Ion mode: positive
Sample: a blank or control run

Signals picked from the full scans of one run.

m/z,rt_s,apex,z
151.096,4,1.1e5,-
217.107,4,4.7e4,-
154.990,8,3.4e4,-
251.185,8,1.2e4,-
245.149,10,9.7e3,-
211.108,12,1.4e4,-
243.082,12,9.5e3,-
151.061,14,1.8e4,-
222.149,14,1.2e4,-
179.064,14,1.1e4,-
708.509,16,1.8e4,-
261.159,16,1.2e4,-
251.154,18,9.8e3,-
445.164,18,9.6e3,-
194.154,20,3.4e4,-
186.222,20,3.1e4,-
185.092,20,2.5e4,-
183.194,20,2.2e4,-
224.128,20,1.0e4,-
238.180,20,8.3e3,-
215.008,22,1.2e4,-
536.165,22,1.1e4,-
217.083,26,1.4e4,-
262.143,26,1.1e4,-
80.050,28,3.1e4,-
170.997,28,1.3e4,-
116.082,28,1.2e4,-
140.034,28,1.0e4,-
111.092,30,8.8e4,-
167.986,30,1.5e4,-
89.060,30,1.4e4,-
166.980,30,1.3e4,-
173.067,30,1.1e4,-
405.199,30,1.0e4,-
163.087,30,9.9e3,-
206.025,30,9.3e3,-
170.081,30,9.0e3,-
151.096,32,1.1e5,-
142.097,32,1.5e4,-
184.181,32,1.2e4,-
114.055,32,1.2e4,-
169.072,32,1.1e4,-
167.101,32,1.1e4,-
196.118,32,1.0e4,-
90.093,32,9.3e3,-
213.112,32,8.7e3,-
102.075,34,2.4e4,-
103.050,34,1.2e4,-
189.113,34,1.0e4,-
197.128,34,1.0e4,-
240.144,34,9.5e3,-
133.101,34,9.2e3,-
182.085,35,1.3e4,-
122.060,35,1.1e4,-
149.083,35,1.1e4,-
128.126,35,1.0e4,-
208.133,35,9.9e3,-
141.139,37,1.1e4,-
171.076,39,1.2e4,-
230.175,39,1.0e4,-
83.000,39,8.4e3,-
148.039,39,7.8e3,-
212.084,41,2.6e4,-
92.071,41,1.4e4,-
196.097,41,1.1e4,-
198.185,41,8.6e3,-
313.175,44,2.7e4,-
331.988,44,9.6e3,-
227.175,44,8.9e3,-
203.081,44,8.7e3,-
215.094,46,1.9e4,-
196.133,46,1.9e4,-
288.144,46,1.1e4,-
183.149,46,9.9e3,-
180.113,48,1.0e4,-
132.066,48,7.8e3,-
166.107,50,1.9e4,-
167.093,50,1.3e4,-
259.105,52,1.5e4,-
146.117,52,1.5e4,-
297.261,52,1.2e4,-
158.190,52,1.1e4,-
161.071,52,9.0e3,-
191.154,52,8.4e3,-
476.306,53,1.6e4,-
142.097,53,1.5e4,-
445.164,53,1.1e4,-
330.203,53,1.0e4,-
185.013,53,9.6e3,-
83.122,53,9.4e3,-
89.054,55,1.4e4,-
164.107,55,1.4e4,-
184.097,55,1.2e4,-
128.045,55,1.2e4,-
214.107,55,9.9e3,-
162.076,55,9.7e3,-
150.066,55,7.9e3,-
83.063,57,2.7e4,-
185.627,57,2.3e4,-
128.954,57,1.4e4,-
116.144,57,1.2e4,-
135.117,57,1.2e4,-
159.076,57,1.1e4,-
170.081,57,1.0e4,-
153.091,57,9.9e3,-
176.082,57,9.0e3,-
131.056,57,8.5e3,-
108.068,59,4.3e4,-
118.082,59,2.0e4,-
242.284,59,1.5e4,-
156.065,59,9.6e3,-
170.092,59,8.3e3,-
143.154,61,3.0e4,-
118.069,61,1.4e4,-
170.997,61,1.2e4,-
195.138,61,1.1e4,-
279.093,63,1.7e4,-
216.979,63,1.6e4,-
126.078,63,1.4e4,-
371.029,63,1.3e4,-
127.073,63,1.2e4,-
166.123,63,1.0e4,-
84.081,65,8.0e4,-
166.980,65,1.5e4,-
359.136,65,1.2e4,-
148.039,65,1.1e4,-
112.089,65,1.1e4,-
144.077,65,1.1e4,-
147.055,65,1.0e4,-
210.016,65,9.9e3,-
235.180,65,9.9e3,-
283.175,67,1.6e4,-
261.159,67,1.4e4,-
120.081,67,1.4e4,-
84.045,67,1.4e4,-
142.117,67,1.4e4,-
244.133,67,1.3e4,-
182.118,67,1.2e4,-
149.023,67,1.0e4,-
180.138,67,9.7e3,-
122.547,67,9.2e3,-
250.051,69,2.1e4,-
125.035,69,1.5e4,-
179.064,69,1.1e4,-
170.056,69,1.0e4,-
98.060,69,8.0e3,-
135.055,71,1.3e4,-
681.483,71,1.3e4,-
93.045,71,1.2e4,-
353.219,71,9.5e3,-
297.159,73,1.2e4,-
380.173,73,1.1e4,-
271.166,73,9.9e3,-
116.082,73,9.9e3,-
536.165,75,1.2e4,-
91.055,75,1.0e4,-
208.133,75,8.8e3,-
101.116,75,8.7e3,-
156.065,75,8.7e3,-
226.216,75,8.3e3,-
445.165,77,1.2e4,-
255.206,77,8.7e3,-
152.100,77,8.7e3,-
96.028,77,8.0e3,-
99.056,79,1.1e5,-
158.137,79,1.6e4,-
173.067,79,1.3e4,-
137.090,79,1.1e4,-
154.053,79,9.7e3,-
132.066,79,9.6e3,-
112.040,79,9.5e3,-
158.096,81,1.5e4,-
225.123,81,1.0e4,-
150.077,81,1.0e4,-
245.149,81,9.5e3,-
101.060,81,6.5e3,-
212.084,83,2.5e4,-
188.092,83,2.0e4,-
198.112,83,1.8e4,-
240.144,83,1.4e4,-
120.081,83,1.3e4,-
103.131,83,1.0e4,-
385.090,85,5.0e4,-
139.075,85,1.5e4,-
166.117,85,1.5e4,-
197.165,85,1.4e4,-
520.333,85,1.4e4,-
167.107,85,1.3e4,-
179.118,85,1.3e4,-
155.048,85,1.3e4,-
287.099,85,1.1e4,-
339.345,85,1.0e4,-
95.086,85,8.2e3,-
185.165,87,7.3e4,-
136.050,87,2.1e4,-
202.143,87,8.4e3,-
167.093,89,9.8e3,-
214.126,89,7.6e3,-
104.107,91,1.1e5,-
118.091,91,2.3e4,-
182.085,91,1.0e4,-
221.165,91,9.9e3,-
128.143,91,9.9e3,-
194.005,95,3.0e4,-
207.159,95,1.4e4,-
632.152,97,1.1e5,1
706.170,97,6.0e4,-
707.171,97,5.0e4,1
298.082,97,4.7e4,-
840.566,97,4.5e4,-
654.331,97,4.5e4,-
780.190,97,4.3e4,-
781.189,97,3.5e4,-
83.064,97,1.7e4,-
558.134,99,1.1e5,1
445.120,99,1.0e5,1
355.069,99,1.0e5,1
322.077,99,9.3e4,-
248.059,99,9.2e4,-
281.048,99,8.2e4,-
796.540,99,7.6e4,1
264.090,99,7.5e4,-
224.062,99,5.3e4,-
299.061,99,5.3e4,-
482.136,99,4.5e4,-
225.060,99,4.4e4,-
225.043,99,4.1e4,-
556.154,99,3.8e4,-
519.138,99,2.5e4,-
332.119,99,2.2e4,-
627.216,99,2.2e4,-
195.088,99,2.1e4,-
884.592,99,1.8e4,-
752.514,101,1.1e5,1
324.201,101,1.0e5,-
280.175,101,1.0e5,-
484.115,101,7.9e4,-
378.212,101,6.2e4,-
356.279,101,5.7e4,-
537.166,101,5.3e4,1
399.250,101,5.0e4,-
373.080,101,3.6e4,-
431.068,101,3.5e4,-
357.048,101,3.4e4,-
626.215,101,3.1e4,-
279.159,101,2.8e4,-
408.135,101,2.1e4,-
141.139,101,1.3e4,-
308.206,103,1.2e5,-
310.222,103,1.1e5,-
354.248,103,1.0e5,-
536.165,103,9.1e4,-
324.238,103,7.7e4,-
294.191,103,7.7e4,-
362.217,103,5.9e4,-
322.185,103,5.7e4,-
334.186,103,4.7e4,-
306.191,103,4.3e4,-
205.143,103,4.0e4,-
302.196,103,3.2e4,-
346.222,103,3.1e4,-
209.154,103,3.0e4,-
445.245,103,2.9e4,-
515.263,103,2.8e4,-
340.232,103,2.4e4,-
157.086,103,2.3e4,-
700.233,103,2.0e4,-
420.258,103,1.7e4,-
135.117,103,1.7e4,-
293.195,105,1.1e5,-
101.060,105,1.1e5,-
235.154,105,7.8e4,-
318.191,105,5.8e4,-
195.138,105,5.4e4,-
250.165,105,4.7e4,-
230.175,105,4.7e4,-
282.191,105,4.5e4,-
288.180,105,4.3e4,-
274.165,105,4.1e4,-
211.133,105,3.9e4,-
181.122,105,3.9e4,-
111.081,105,3.7e4,-
255.159,105,3.6e4,-
304.175,105,3.4e4,-
244.154,105,3.4e4,-
239.164,105,3.2e4,-
376.232,105,3.1e4,-
332.206,105,3.0e4,-
334.222,105,2.7e4,-
258.170,105,2.6e4,-
320.206,105,2.3e4,-
284.294,105,2.1e4,-
193.122,105,2.0e4,-
316.175,105,1.8e4,-
249.169,107,1.2e5,-
326.253,107,1.1e5,-
610.183,107,1.1e5,1
207.159,107,9.8e4,-
192.138,107,9.1e4,-
238.165,107,8.8e4,-
266.196,107,8.5e4,-
255.206,107,7.9e4,-
221.138,107,7.7e4,-
252.180,107,6.5e4,-
854.247,107,6.4e4,1
121.101,107,5.8e4,-
224.185,107,5.5e4,-
118.065,107,5.4e4,-
167.107,107,5.3e4,-
137.096,107,4.9e4,-
179.107,107,3.7e4,-
113.060,107,3.6e4,-
260.149,107,3.5e4,-
123.117,107,3.4e4,-
380.227,107,3.4e4,-
290.196,107,3.3e4,-
171.102,107,3.3e4,-
364.232,107,3.2e4,-
227.127,107,3.1e4,-
213.112,107,2.9e4,-
139.112,107,2.7e4,-
272.149,107,2.7e4,-
151.112,107,2.4e4,-
95.086,107,1.9e4,-
197.117,107,1.9e4,-
166.144,109,1.4e5,-
169.086,109,8.6e4,-
115.076,109,6.7e4,-
268.211,109,5.6e4,-
153.091,109,5.6e4,-
139.075,109,4.6e4,-
125.096,109,4.4e4,-
117.091,109,4.1e4,-
336.201,109,4.0e4,-
180.102,109,3.6e4,-
246.170,109,3.5e4,-
165.091,109,2.9e4,-
142.123,109,2.7e4,-
350.217,109,2.4e4,-
183.138,109,2.1e4,-
222.149,109,1.9e4,-
152.128,111,1.0e5,-
103.076,111,8.8e4,-
191.128,111,5.9e4,-
476.306,111,4.2e4,-
97.065,111,4.1e4,-
180.159,111,4.1e4,-
278.159,111,3.9e4,-
141.091,111,3.8e4,-
257.149,111,3.7e4,-
290.160,111,3.6e4,-
262.165,111,3.5e4,-
352.233,111,3.4e4,-
99.044,111,3.1e4,-
240.144,111,2.7e4,-
204.123,111,2.3e4,-
227.164,111,2.1e4,-
214.143,111,1.7e4,-
167.986,111,1.7e4,-
226.180,113,1.1e5,-
388.253,113,6.9e4,-
183.102,113,5.9e4,-
432.280,113,4.7e4,-
612.181,113,4.3e4,-
214.180,113,2.5e4,-
230.248,113,2.4e4,-
183.194,113,2.1e4,-
208.108,113,1.7e4,-
344.227,115,1.0e5,-
210.170,115,7.5e4,-
124.039,115,1.4e4,-
156.138,117,1.1e5,-
300.201,117,1.1e5,-
230.140,117,7.8e4,-
167.118,117,5.2e4,-
283.175,117,5.0e4,-
127.075,117,3.8e4,-
152.107,117,3.5e4,-
185.117,117,3.0e4,-
193.133,117,2.7e4,-
140.070,117,1.8e4,-
212.149,119,1.2e5,-
256.175,119,1.2e5,-
140.107,119,1.0e5,-
125.060,119,5.5e4,-
228.123,119,4.7e4,-
187.144,119,4.4e4,-
225.134,119,4.3e4,-
156.102,119,3.9e4,-
239.139,119,3.7e4,-
174.112,119,3.6e4,-
313.175,119,3.4e4,-
216.123,119,3.1e4,-
133.086,119,2.9e4,-
200.128,119,2.5e4,-
154.086,119,2.3e4,-
145.097,119,2.3e4,-
198.112,119,2.1e4,-
89.060,119,2.1e4,-
194.129,119,1.7e4,-
